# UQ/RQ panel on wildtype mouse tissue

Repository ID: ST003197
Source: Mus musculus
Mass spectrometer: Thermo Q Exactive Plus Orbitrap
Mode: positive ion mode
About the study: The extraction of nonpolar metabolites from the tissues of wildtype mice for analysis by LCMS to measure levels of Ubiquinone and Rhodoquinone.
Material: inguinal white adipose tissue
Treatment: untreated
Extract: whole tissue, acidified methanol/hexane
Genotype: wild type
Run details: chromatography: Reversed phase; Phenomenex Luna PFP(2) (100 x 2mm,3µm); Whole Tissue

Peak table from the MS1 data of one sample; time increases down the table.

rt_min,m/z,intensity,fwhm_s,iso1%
5.58,831.7,2.4e4,5,-
5.58,826.7,1.5e4,9,-
5.58,656.5,1.4e4,9,-
5.58,921.2,1.2e4,5,-
5.58,777.6,1.2e4,7,-
5.58,913.2,1.2e4,8,-
5.58,901.2,8.9e3,3,-
5.59,850.8,4.6e4,12,-
5.59,672.4,2.9e4,6,-
5.59,769.6,1.9e4,7,-
5.59,984.7,1.1e4,3,-
5.60,622.7,4.1e4,4,35
5.60,834.7,2.8e4,4,-
5.60,934.2,1.4e4,15,-
5.60,704.5,1.2e4,5,-
5.60,826.6,1.1e4,10,-
5.60,765.6,1.1e4,36,-
5.61,832.7,1.7e4,2,-
5.61,893.2,1.5e4,10,-
5.61,646.4,1.5e4,7,-
5.61,694.5,8.9e3,15,-
5.62,774.6,1.5e4,9,-
5.62,771.6,9.9e3,8,-
5.62,700.5,9.3e3,19,-
5.63,834.7,3.9e4,3,53
5.63,631.6,1.3e4,10,-
5.63,824.7,1.1e4,7,-
5.63,763.6,1.1e4,25,-
5.64,840.7,3.4e4,4,-
5.64,800.6,1.3e4,22,-
5.65,974.8,1.3e4,27,-
5.66,610.6,2.6e4,6,42
5.66,619.5,2.5e4,13,-
5.66,808.7,1.8e4,6,-
5.66,646.6,1.6e4,7,-
5.66,664.7,1.4e4,7,-
5.66,758.6,1.3e4,6,-
5.66,652.6,1.2e4,7,-
5.66,982.7,1.1e4,4,-
5.66,714.7,1.0e4,7,-
5.66,905.2,1.0e4,7,-
5.67,829.6,1.5e4,4,-
5.67,646.7,1.3e4,6,-
5.67,698.8,1.2e4,25,-
5.68,704.5,1.6e4,7,-
5.68,854.7,1.3e4,9,-
5.68,820.6,1.1e4,4,-
5.69,993.7,3.0e4,13,72
5.69,610.2,2.7e4,23,-
5.69,623.5,2.6e4,12,46
5.69,617.5,2.6e4,11,-
5.69,972.8,2.4e4,6,70
5.69,600.5,1.8e4,4,-
5.69,828.7,9.5e3,6,-
5.70,861.7,4.4e4,12,-
5.70,657.5,2.5e4,12,-
5.70,906.2,1.7e4,14,-
5.70,656.5,1.4e4,4,-
5.70,731.5,1.4e4,11,-
5.70,815.6,1.3e4,10,-
5.70,653.5,1.2e4,14,-
5.70,771.5,1.2e4,19,-
5.70,682.8,1.1e4,14,-
5.70,706.5,1.1e4,27,-
5.70,782.7,1.1e4,12,-
5.70,662.7,1.0e4,25,-
5.70,804.6,9.9e3,6,62
5.71,665.6,1.8e4,9,45
5.71,695.5,9.6e3,34,-
5.73,673.5,2.7e4,17,-
5.73,646.8,1.6e4,9,-
5.73,698.4,1.5e4,12,-
5.73,618.6,1.4e4,17,-
5.73,833.6,9.5e3,15,-
5.73,697.7,8.9e3,8,-
5.74,668.6,1.1e4,17,-
5.74,758.6,1.1e4,9,-
5.75,615.6,3.8e4,5,-
5.76,856.7,3.3e4,7,-
5.76,950.8,2.4e4,6,-
5.76,882.8,2.4e4,4,-
5.76,880.8,2.3e4,6,-
5.76,617.5,1.7e4,4,42
5.76,919.2,1.6e4,12,-
5.76,621.5,1.6e4,4,-
5.76,697.5,1.1e4,13,-
5.77,932.8,3.2e4,7,-
5.77,933.2,1.3e4,4,-
5.77,972.8,1.3e4,4,-
5.77,820.6,9.7e3,7,-
5.78,610.6,2.2e4,2,-
5.78,983.7,2.1e4,17,-
5.78,657.5,1.8e4,3,-
5.78,704.5,1.4e4,10,-
5.78,932.2,1.1e4,7,-
5.78,631.6,9.4e3,17,-
5.78,724.5,9.1e3,6,-
5.79,649.5,1.3e4,4,-
5.79,696.6,1.0e4,10,-
5.79,754.5,9.1e3,28,-
